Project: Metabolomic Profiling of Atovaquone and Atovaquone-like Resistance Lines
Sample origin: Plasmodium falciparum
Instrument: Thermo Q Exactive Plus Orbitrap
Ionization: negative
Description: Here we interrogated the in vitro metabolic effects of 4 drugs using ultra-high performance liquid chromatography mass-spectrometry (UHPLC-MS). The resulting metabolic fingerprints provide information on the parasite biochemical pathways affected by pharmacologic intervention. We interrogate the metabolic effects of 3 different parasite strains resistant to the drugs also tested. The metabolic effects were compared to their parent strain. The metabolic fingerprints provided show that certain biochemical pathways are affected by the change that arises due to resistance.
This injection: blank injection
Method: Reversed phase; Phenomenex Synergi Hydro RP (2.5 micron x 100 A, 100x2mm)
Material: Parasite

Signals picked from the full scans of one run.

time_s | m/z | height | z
782 | 175.061 | 1.5e5 | -
782 | 280.132 | 1.0e5 | -
782 | 304.177 | 2.7e5 | 1
782 | 187.098 | 1.0e5 | -
782 | 401.302 | 8.6e4 | -
784 | 240.161 | 6.5e4 | -
786 | 259.203 | 2.2e5 | 1
786 | 130.051 | 1.9e5 | -
786 | 203.093 | 1.3e5 | -
786 | 189.040 | 8.3e4 | -
787 | 247.155 | 6.6e4 | -
787 | 127.040 | 9.7e4 | -
787 | 297.134 | 9.0e4 | -
787 | 210.114 | 6.4e4 | -
788 | 250.122 | 6.9e4 | -
788 | 175.025 | 7.8e4 | -
791 | 277.192 | 6.4e4 | -
791 | 266.213 | 1.9e5 | 1
791 | 401.339 | 1.8e5 | -
791 | 165.056 | 1.2e5 | -
793 | 158.082 | 2.5e5 | 1
793 | 302.197 | 1.4e5 | -
793 | 155.035 | 8.7e4 | -
793 | 304.230 | 8.5e4 | -
794 | 181.098 | 1.4e5 | -
794 | 129.092 | 2.9e5 | -
794 | 164.035 | 6.2e4 | -
795 | 255.124 | 6.1e4 | -
796 | 127.040 | 7.7e4 | -
796 | 336.201 | 7.9e4 | -
796 | 181.048 | 6.1e4 | -
798 | 149.009 | 8.5e4 | -
799 | 199.007 | 2.9e5 | -
799 | 225.074 | 1.3e5 | -
799 | 183.066 | 6.9e4 | -
801 | 186.077 | 2.4e5 | -
801 | 312.179 | 6.0e4 | -
801 | 315.145 | 7.2e4 | -
802 | 426.286 | 1.2e5 | 1
802 | 288.145 | 6.9e4 | -
802 | 168.067 | 2.3e5 | -
802 | 299.150 | 2.3e5 | 1
802 | 257.103 | 2.2e5 | 1
802 | 247.074 | 2.0e5 | 1
802 | 300.237 | 1.3e5 | -
802 | 153.056 | 1.3e5 | -
802 | 165.103 | 1.3e5 | -
802 | 270.171 | 1.1e5 | -
802 | 144.103 | 7.7e4 | -
802 | 180.067 | 5.8e4 | -
804 | 276.182 | 1.6e5 | 1
805 | 142.051 | 2.0e5 | -
805 | 240.124 | 1.7e5 | -
805 | 385.187 | 3.3e5 | 1
805 | 401.182 | 1.7e5 | 1
805 | 142.087 | 1.4e5 | -
805 | 241.192 | 1.3e5 | -
805 | 149.024 | 8.2e4 | -
806 | 512.323 | 1.7e5 | 1
806 | 429.213 | 1.1e5 | -
806 | 439.159 | 9.1e4 | -
806 | 323.131 | 6.8e4 | -
807 | 213.075 | 3.3e5 | 1
807 | 286.166 | 1.4e5 | -
807 | 254.104 | 1.3e5 | -
807 | 360.130 | 1.1e5 | -
807 | 219.087 | 1.0e5 | -
808 | 138.971 | 9.1e4 | -
808 | 175.078 | 9.8e4 | -
808 | 233.159 | 7.1e4 | -
809 | 189.077 | 4.1e5 | 1
809 | 242.176 | 1.8e5 | -
809 | 246.017 | 9.3e4 | -
809 | 193.171 | 8.4e4 | -
809 | 170.991 | 8.3e4 | -
809 | 167.069 | 7.8e4 | -
811 | 234.135 | 2.2e5 | -
812 | 198.077 | 2.4e5 | 1
812 | 140.108 | 1.3e5 | -
813 | 224.129 | 1.6e5 | -
813 | 128.072 | 6.7e4 | -
814 | 125.061 | 1.8e5 | -
814 | 229.072 | 5.9e4 | -
815 | 268.228 | 1.3e5 | 1
815 | 182.119 | 1.1e5 | -
815 | 260.187 | 8.1e4 | -
816 | 188.093 | 1.7e5 | -
817 | 174.113 | 2.9e5 | 1
817 | 197.043 | 2.7e5 | -
817 | 112.040 | 1.9e5 | -
817 | 172.134 | 1.5e5 | -
817 | 263.009 | 9.9e4 | -
817 | 151.040 | 7.4e4 | -
817 | 169.087 | 3.4e5 | 1
817 | 203.901 | 6.8e4 | -
819 | 162.893 | 3.8e5 | -
819 | 174.908 | 1.5e5 | -
819 | 170.911 | 1.3e5 | -
819 | 198.905 | 1.1e5 | -
819 | 175.910 | 8.8e4 | -
819 | 178.911 | 8.3e4 | -
819 | 206.906 | 7.0e4 | -
819 | 200.902 | 5.9e4 | -
819 | 160.893 | 2.7e5 | -
819 | 159.894 | 2.5e5 | -
819 | 156.895 | 2.4e5 | -
819 | 164.889 | 2.3e5 | -
819 | 176.909 | 2.0e5 | -
819 | 204.904 | 1.9e5 | -
819 | 164.895 | 1.5e5 | -
819 | 201.905 | 1.4e5 | -
819 | 173.909 | 1.3e5 | -
819 | 202.903 | 1.2e5 | -
819 | 163.890 | 1.0e5 | -
819 | 172.909 | 8.0e4 | -
819 | 127.040 | 7.8e4 | -
819 | 203.905 | 6.9e4 | -
819 | 248.165 | 5.9e4 | -
820 | 415.318 | 1.8e5 | 1
820 | 162.888 | 1.6e5 | -
820 | 161.894 | 1.5e5 | -
820 | 158.893 | 1.4e5 | -
820 | 206.900 | 1.0e5 | -
820 | 213.077 | 8.7e4 | -
820 | 204.900 | 8.3e4 | -
820 | 379.057 | 7.9e4 | -
820 | 161.890 | 1.6e5 | -
820 | 158.890 | 1.5e5 | -
820 | 160.889 | 9.9e4 | -
821 | 184.976 | 1.1e5 | -
821 | 201.041 | 1.0e5 | -
821 | 200.904 | 6.4e4 | -
822 | 191.020 | 2.9e5 | -
822 | 198.992 | 2.8e5 | -
822 | 205.072 | 1.3e5 | -
822 | 185.045 | 1.2e5 | -
822 | 175.025 | 6.1e4 | -
822 | 166.891 | 9.4e4 | -
822 | 192.103 | 7.0e4 | -
823 | 184.976 | 9.6e4 | -
823 | 292.896 | 8.2e4 | -
823 | 177.040 | 6.1e4 | -
823 | 196.923 | 2.2e5 | -
823 | 254.949 | 2.2e5 | -
823 | 284.223 | 2.0e5 | -
823 | 200.945 | 2.0e5 | -
823 | 238.891 | 1.1e5 | -
823 | 479.040 | 1.1e5 | -
823 | 332.190 | 1.1e5 | -
823 | 133.014 | 1.0e5 | -
823 | 247.119 | 8.5e4 | -
823 | 219.084 | 7.6e4 | -
823 | 218.905 | 6.7e4 | -
823 | 138.971 | 6.6e4 | -
823 | 403.054 | 6.5e4 | -
823 | 118.942 | 6.1e4 | -
824 | 348.185 | 3.4e5 | 1
824 | 140.967 | 1.7e5 | -
824 | 120.994 | 1.7e5 | -
824 | 153.056 | 1.4e5 | -
824 | 334.131 | 1.3e5 | -
824 | 336.859 | 1.3e5 | -
824 | 314.877 | 1.2e5 | -
824 | 276.931 | 9.2e4 | -
824 | 190.032 | 8.6e4 | -
824 | 187.025 | 8.3e4 | -
824 | 206.994 | 7.4e4 | -
824 | 142.963 | 6.4e4 | -
824 | 199.061 | 5.9e4 | -
824 | 183.114 | 7.2e4 | -
824 | 229.002 | 7.2e4 | -
826 | 279.106 | 2.2e5 | -
826 | 210.992 | 1.1e5 | -
826 | 165.019 | 3.2e5 | 1
826 | 411.083 | 2.8e5 | 1
826 | 255.085 | 2.4e5 | 1
826 | 153.016 | 1.7e5 | -
826 | 215.093 | 1.5e5 | -
826 | 152.019 | 1.3e5 | -
826 | 278.110 | 1.1e5 | -
826 | 181.992 | 7.2e4 | -
826 | 158.090 | 6.8e4 | -
826 | 151.020 | 6.1e4 | -
827 | 223.059 | 6.6e4 | -
828 | 215.056 | 8.9e4 | -
829 | 156.067 | 4.0e5 | 1
829 | 191.092 | 3.7e5 | -
829 | 163.040 | 1.7e5 | -
829 | 200.986 | 1.6e5 | -
829 | 320.206 | 9.5e4 | -
829 | 302.234 | 8.0e4 | -
829 | 180.034 | 7.3e4 | -
830 | 300.254 | 9.5e4 | -
830 | 272.150 | 6.1e4 | -
831 | 199.098 | 3.0e5 | 1
831 | 203.093 | 9.3e4 | -
832 | 290.197 | 2.5e5 | 1
832 | 281.122 | 1.0e5 | -
832 | 213.113 | 6.2e4 | -
832 | 257.101 | 1.3e5 | -
